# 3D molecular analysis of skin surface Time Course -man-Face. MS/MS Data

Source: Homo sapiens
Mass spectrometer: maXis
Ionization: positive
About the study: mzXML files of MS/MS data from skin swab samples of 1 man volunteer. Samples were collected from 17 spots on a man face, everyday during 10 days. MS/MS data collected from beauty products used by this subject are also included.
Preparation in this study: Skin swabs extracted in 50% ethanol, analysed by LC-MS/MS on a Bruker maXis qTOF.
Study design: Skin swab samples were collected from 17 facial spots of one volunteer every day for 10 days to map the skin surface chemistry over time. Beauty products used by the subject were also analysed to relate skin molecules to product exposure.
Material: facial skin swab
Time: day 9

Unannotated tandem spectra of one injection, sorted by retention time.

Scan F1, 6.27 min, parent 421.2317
# Strong, above 40% of base peak
421.2353
# Medium, 10-40%
120.9614, 201.1646, 216.9228, 262.8636, 308.2910, 321.1386, 325.1893, 341.2541, 352.0296, 354.1726, 365.2704, 419.1731, 419.2138

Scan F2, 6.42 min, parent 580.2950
# Strong, above 40% of base peak
226.9500, 227.1209, 270.9731, 301.1424, 301.1790, 332.9262, 409.3255, 430.9123, 578.3828
# Medium, 10-40%
283.2209, 302.1538, 304.2228, 305.3208, 395.7609, 430.2722, 442.8849, 446.9824, 512.2614, 533.0547, 535.3593, 543.1378, 567.5540
# Weak, below 10%
372.6776, 557.6498

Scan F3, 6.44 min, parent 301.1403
# Strong, above 40% of base peak
301.1408
# Medium, 10-40%
299.1871
# Weak, below 10%
130.1255, 143.1099, 172.1037, 172.1403, 209.0457, 225.1039, 227.1599, 229.8557, 235.1270, 236.1015, 237.7743, 239.0189, 244.9851, 245.0687, 257.2469, 258.1223, 261.1465, 262.9120, 265.2861, 265.3347, 267.0688, 267.1957, 270.9141, 281.2482, 292.0341, 299.0654, 299.1515

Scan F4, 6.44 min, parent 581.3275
# Strong, above 40% of base peak
581.3356
# Medium, 10-40%
141.0767, 265.1435, 285.0964, 288.9234, 301.1449, 312.8930, 330.9102, 410.8490, 413.2893, 423.1595, 467.3354, 481.2750, 558.7925, 559.6110, 565.4177, 579.3290, 579.3616
# Weak, below 10%
364.7989, 368.9313, 436.4031

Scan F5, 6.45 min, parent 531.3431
# Strong, above 40% of base peak
314.3805, 335.2181, 387.2370, 415.8911, 491.4229, 522.1788, 529.3187, 529.8137
# Medium, 10-40%
249.1491, 252.1836, 292.8952, 302.1366, 324.9453, 343.2608, 373.9524, 418.7371, 452.8209, 463.1540, 467.2020, 492.8932, 498.3388, 502.8899, 513.3386

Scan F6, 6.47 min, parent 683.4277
# Strong, above 40% of base peak
226.9498, 683.4318
# Medium, 10-40%
125.0559, 154.0939, 155.1061, 172.0644, 207.0789, 243.1752, 285.1868, 302.1293, 314.8779, 369.2330, 374.8724, 383.2501, 407.2419, 416.0449, 424.9050, 477.1441, 499.3562, 505.3337, 505.7947, 557.8317, 565.8668, 568.3361, 594.3246, 603.3154, 632.4382, 637.3931, 638.8611, 641.3991, 665.3908, 680.4728, 680.8820, 681.3235, 681.4272
# Weak, below 10%
558.0817

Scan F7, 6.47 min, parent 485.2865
# Strong, above 40% of base peak
485.2888
# Medium, 10-40%
167.9744, 207.0646, 226.9528, 293.9893, 443.1652, 478.2404, 482.2792, 483.3814
# Weak, below 10%
217.0750, 420.8899, 452.9009

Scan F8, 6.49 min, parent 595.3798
# Strong, above 40% of base peak
595.3823
# Medium, 10-40%
119.0774, 200.1017, 225.1007, 243.1194, 270.1872, 277.2104, 279.1591, 281.1178, 360.1946, 365.8905, 401.1878, 441.2193, 446.2588, 470.7749, 476.1667, 501.3109, 509.2654, 525.2529, 530.8693, 592.8024, 593.3258, 593.3889
# Weak, below 10%
385.1502, 518.3560, 552.6506, 554.0833

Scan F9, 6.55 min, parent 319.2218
# Strong, above 40% of base peak
319.2213
# Medium, 10-40%
259.1594, 270.9076, 277.2173, 300.1506
# Weak, below 10%
237.1624

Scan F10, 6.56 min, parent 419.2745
# Strong, above 40% of base peak
419.2774
# Medium, 10-40%
142.0405, 213.0415, 261.8417, 265.1727, 282.9128, 311.1949, 321.8350, 351.0818, 377.3200, 382.1370, 390.8507, 417.3007
# Weak, below 10%
134.9116, 277.3100, 398.2990

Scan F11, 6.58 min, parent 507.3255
# Strong, above 40% of base peak
507.3307
# Weak, below 10%
84.0255, 140.0807, 141.0506, 155.0677, 171.0628, 199.0922, 200.1017, 230.1031, 244.1291, 264.9198, 276.9355, 287.1432, 288.9199, 300.2539, 317.2701, 321.7813, 360.0360, 360.9240, 369.1873, 373.2482, 380.8695, 381.1764, 382.1789, 383.9481, 397.7866, 414.8849, 421.2319, 432.2477, 455.0809, 460.8437, 481.3315, 484.2441, 486.7921, 504.7520

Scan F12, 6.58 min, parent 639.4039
# Strong, above 40% of base peak
639.4077
# Weak, below 10%
109.1008, 126.0730, 133.0799, 135.0503, 157.1080, 171.0608, 189.1215, 215.0798, 230.1635, 243.1226, 244.1291, 284.7368, 287.1769, 288.1423, 300.1849, 301.1271, 301.2100, 347.1731, 362.9232, 363.1584, 363.9249, 375.1956, 385.2635, 391.1968, 392.2092, 438.1727, 441.6793, 460.9248, 472.3914, 503.1575, 539.2899, 553.3058, 554.6035, 567.2978, 636.3889

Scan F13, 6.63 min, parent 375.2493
# Strong, above 40% of base peak
375.2508
# Medium, 10-40%
195.0270, 197.0753, 211.2094
# Weak, below 10%
169.1451, 249.1080, 261.1849, 373.1866

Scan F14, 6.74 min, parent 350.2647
# Strong, above 40% of base peak
180.1087, 304.2610, 317.1850, 350.2671
# Medium, 10-40%
150.1004, 194.1142, 195.9872, 210.1051, 215.8715, 279.2588, 293.1573, 305.2719, 305.8355, 330.0054, 330.1175, 333.3184
# Weak, below 10%
279.8678, 320.1018, 347.4067

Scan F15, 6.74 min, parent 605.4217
# Strong, above 40% of base peak
132.9904, 158.9670, 175.9527, 391.1338, 489.8707, 503.3226, 605.4151
# Medium, 10-40%
203.2135, 257.1382, 264.9327, 273.1001, 277.1491, 278.1855, 413.3983, 415.3024, 495.3085, 495.4325, 504.7793, 545.3384, 573.3913, 596.7680, 603.2227, 603.3541
# Weak, below 10%
163.8242

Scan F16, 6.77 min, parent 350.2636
# Strong, above 40% of base peak
350.2681
# Medium, 10-40%
304.2613
# Weak, below 10%
145.0450, 157.0906, 163.8472, 170.0965, 192.0948, 194.1115, 226.9530, 234.1088, 237.1057, 246.8485, 281.1180, 283.7068, 287.1467, 303.1823, 303.9036, 305.2639, 306.2501, 329.0013, 335.2509, 335.2983, 339.9831, 346.9137

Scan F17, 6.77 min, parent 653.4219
# Strong, above 40% of base peak
147.1404, 216.9199, 238.1090, 289.2043, 351.2758, 354.1989, 365.2363, 366.9004, 369.4208, 387.1882, 394.3053, 422.6930, 423.3275, 449.3041, 465.2166, 513.2846, 518.3473, 521.1568, 544.1357, 587.3395, 597.3375, 604.3383, 639.4154
# Medium, 10-40%
291.0757, 362.9235, 368.3619, 544.1775, 651.4141

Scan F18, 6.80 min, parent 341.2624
# Strong, above 40% of base peak
341.2646
# Medium, 10-40%
252.3069, 265.1598, 265.2473, 287.2648, 299.2032, 301.2102, 339.2129, 339.2604
# Weak, below 10%
182.1366

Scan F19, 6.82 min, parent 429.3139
# Strong, above 40% of base peak
137.0585, 144.9108, 158.9621, 226.9520, 311.2932, 318.2566, 413.2651, 413.3784, 419.0957, 427.2391
# Medium, 10-40%
418.2812, 423.4381
# Weak, below 10%
190.2030

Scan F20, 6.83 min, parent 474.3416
# Strong, above 40% of base peak
206.8930, 224.9127, 235.1209, 250.1900, 298.2193, 360.8827, 424.7127, 428.1776, 459.3071, 471.1078, 474.3447
# Weak, below 10%
181.1816

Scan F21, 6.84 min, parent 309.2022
# Strong, above 40% of base peak
309.2049
# Medium, 10-40%
87.9733, 98.0609, 122.0122, 178.9834, 195.0994, 220.0736, 285.0191, 307.1795, 307.2238
# Weak, below 10%
74.9026, 158.9621, 178.1058, 208.8241, 232.9226, 273.8804, 282.9363, 307.1144, 307.1455

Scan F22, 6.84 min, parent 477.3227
# Strong, above 40% of base peak
477.3161
# Medium, 10-40%
212.1129, 319.2444, 339.0332, 339.1469, 365.2131, 397.3145, 406.9933, 411.7855, 459.3070, 461.4123, 475.2727, 475.3230, 475.4072, 475.8152
# Weak, below 10%
413.2165, 460.6559

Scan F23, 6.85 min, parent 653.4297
# Strong, above 40% of base peak
95.0879, 221.1231, 328.6764, 362.9286, 365.1373, 375.1966, 380.0233, 465.2122, 473.2875, 494.3569, 650.4592, 651.4088, 653.4312
# Medium, 10-40%
246.9579, 252.8826, 263.1315, 311.1949, 435.2157, 447.3191, 454.3002, 519.3446, 519.8164, 543.8329, 590.3725, 634.9138, 651.4518, 651.5104, 651.9271
# Weak, below 10%
273.8409, 385.3652

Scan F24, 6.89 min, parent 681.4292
# Strong, above 40% of base peak
681.4289
# Medium, 10-40%
193.1553, 216.9225, 235.1298, 289.2141, 317.9971, 393.2581, 436.1791, 454.8684, 496.5182, 512.1663, 558.3121, 611.1232, 623.4260, 636.3081, 663.4413, 665.4678, 678.3998, 679.3300, 679.4669, 679.7814
# Weak, below 10%
388.4027, 473.2220, 525.2618, 666.4848, 671.0450, 677.4068, 679.2781

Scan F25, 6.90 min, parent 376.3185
# Strong, above 40% of base peak
359.2356, 374.1868, 374.3023, 376.3185
# Medium, 10-40%
242.9238, 308.8396, 337.2469
# Weak, below 10%
323.3969

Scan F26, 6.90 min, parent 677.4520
# Strong, above 40% of base peak
175.0720, 203.1651, 209.0742, 230.9339, 269.2000, 294.8909, 336.9216, 351.1746, 365.1826, 477.3007, 481.7767, 493.3347, 540.3161, 543.7311, 566.3924, 597.0595, 620.4230, 628.3405, 632.8436, 659.4436, 662.4420, 663.4311, 674.4241, 677.4562
# Medium, 10-40%
365.2662, 391.2163, 398.9265, 449.3120
# Weak, below 10%
248.2856

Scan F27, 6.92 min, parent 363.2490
# Strong, above 40% of base peak
132.1676, 226.9508, 292.9222, 297.1820, 315.1924, 321.2316, 327.2129, 329.0516, 340.3573, 360.2663, 361.2365
# Medium, 10-40%
158.9620, 227.9554, 237.1638, 267.1922, 294.8842, 296.0029, 361.2114, 363.2507

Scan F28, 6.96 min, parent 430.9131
# Strong, above 40% of base peak
157.0009, 158.9596, 226.9489, 382.7910, 401.3198, 429.1419, 429.2960, 429.3039
# Medium, 10-40%
319.2090, 362.9268, 367.1979, 391.1145, 404.8481, 414.3219, 414.3746, 428.2930, 429.2079, 429.3893
# Weak, below 10%
212.7541, 289.2755

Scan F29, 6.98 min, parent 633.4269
# Strong, above 40% of base peak
173.1287, 529.0549, 631.3478, 633.4319
# Medium, 10-40%
145.1000, 158.9588, 226.9529, 243.0235, 257.1605, 288.8860, 318.1818, 352.8925, 361.2379, 362.9227, 362.9497, 429.0673, 430.9166, 430.9575, 431.9166, 497.1440, 498.3163, 556.3577, 566.8996, 583.8809, 623.3120, 631.4478
# Weak, below 10%
202.8051, 397.3302, 493.5073, 497.5701

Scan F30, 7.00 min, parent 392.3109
# Strong, above 40% of base peak
120.9811, 150.0932, 177.0872, 180.0981, 182.9944, 192.1306, 195.9845, 207.1478, 219.1445, 221.1716, 223.1134, 235.1758, 238.1826, 238.9511, 239.1573, 250.1679, 250.2026, 251.1795, 261.1561, 262.1735, 264.1980, 266.1783, 276.2008, 281.2318, 305.2338, 323.1431, 325.6955, 336.2209, 338.7327, 349.1674, 354.2774, 359.2925, 374.3112, 375.2929, 380.8230, 390.3000

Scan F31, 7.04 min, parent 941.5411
# Strong, above 40% of base peak
226.9532, 259.1981, 273.0775, 353.2184, 365.2708, 384.2061, 394.8709, 404.8323, 437.1532, 453.1814, 467.2712, 472.7858, 485.3271, 558.2521, 566.9005, 573.3636, 579.2596, 604.3925, 614.3021, 655.6885, 674.4070, 754.1436, 787.9199, 801.9261, 815.9023, 820.3256, 835.0355, 840.9122, 851.2285, 872.9083, 889.4272, 896.2842, 898.0898, 900.8901, 903.4847, 927.8093

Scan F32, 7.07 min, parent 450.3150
# Strong, above 40% of base peak
450.3196
# Medium, 10-40%
226.9469, 259.0247, 267.1565, 281.8658, 353.1992, 362.9497, 368.7017, 372.1570, 396.4698, 407.2501, 408.2468, 411.1918, 413.2486, 415.2943, 429.9912, 447.2179, 447.3357, 448.2918
# Weak, below 10%
261.1656

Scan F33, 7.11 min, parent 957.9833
# Strong, above 40% of base peak
191.1798, 215.9007, 255.0454, 273.1789, 289.0449, 337.1006, 357.9164, 376.1915, 423.9783, 481.1740, 635.3645, 681.3546, 703.2120, 799.4802, 799.8685, 822.6684, 840.7661, 842.5561, 847.2421, 856.4726, 866.8544, 876.6268, 894.4421, 895.0732, 912.4125, 916.3124, 946.3899, 950.5273, 955.5472
# Medium, 10-40%
171.1492, 294.9421, 352.3990, 528.3361, 603.1100, 679.4648, 891.8725

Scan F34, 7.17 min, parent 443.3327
# Strong, above 40% of base peak
443.3320
# Medium, 10-40%
125.0561, 174.1989, 245.1066, 296.3593, 329.2360, 407.0656, 409.2329, 415.4447, 423.2169, 438.1896, 441.2610, 441.3449
# Weak, below 10%
88.8717, 236.9188, 359.2171, 365.1639, 365.9554, 367.4304, 374.2950, 407.3146, 407.3990, 422.2143, 438.6730, 440.3587, 441.3108, 441.4788, 441.7506

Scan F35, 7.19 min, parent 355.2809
# Strong, above 40% of base peak
355.2809
# Medium, 10-40%
130.0710, 131.0899, 182.1983, 219.9378, 223.1521, 223.1848, 239.7610, 240.2574, 288.9234, 297.2817, 304.9314, 313.2896, 313.3297, 331.3020, 336.3012, 353.2742, 353.3228
# Weak, below 10%
295.2741, 322.3207, 332.1677, 332.3018, 342.0229

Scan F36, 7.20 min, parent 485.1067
# Strong, above 40% of base peak
215.1792, 221.0846, 281.2915, 420.3311, 441.0732, 445.2715, 464.8989, 465.7662, 467.3525, 480.1666, 482.2535, 482.3191, 483.2943
# Medium, 10-40%
313.0233, 400.9050, 465.9724

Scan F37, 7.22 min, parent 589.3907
# Strong, above 40% of base peak
589.3921
# Medium, 10-40%
136.0026, 157.1080, 177.1137, 233.0714, 265.1791, 271.2844, 291.2013, 361.2040, 406.3310, 444.8641, 519.8527, 521.3649, 541.2979, 567.9097, 587.3152
# Weak, below 10%
252.1093, 352.2387, 507.2823

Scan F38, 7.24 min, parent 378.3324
# Strong, above 40% of base peak
378.3337
# Medium, 10-40%
245.1188, 287.8213, 337.2249, 361.2793, 376.3150, 376.3420, 376.7321
# Weak, below 10%
180.1033, 198.9517, 221.1702, 282.7853, 360.3568

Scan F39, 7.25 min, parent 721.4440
# Strong, above 40% of base peak
182.8273, 234.0780, 247.0264, 253.0786, 309.1369, 314.2072, 365.1540, 366.1340, 366.1721, 378.3331, 447.8913, 566.8376, 608.4102, 653.7977, 705.3618, 721.4499
# Medium, 10-40%
226.9467, 300.1881, 395.1747, 430.9036, 499.9478, 517.2687, 550.3833, 615.4161, 633.7451, 655.8248, 669.9730, 678.0803, 685.7255, 697.6758, 700.8864, 702.8426, 718.3238, 718.4091, 719.4308
# Weak, below 10%
121.0652

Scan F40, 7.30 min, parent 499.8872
# Strong, above 40% of base peak
158.9607, 226.9472, 294.9283, 311.1874, 323.7333, 362.9266, 367.2201, 432.9345, 474.2269, 482.2835, 482.3972, 497.8184
# Medium, 10-40%
391.1729, 457.3208, 461.0142, 494.7723, 498.3647
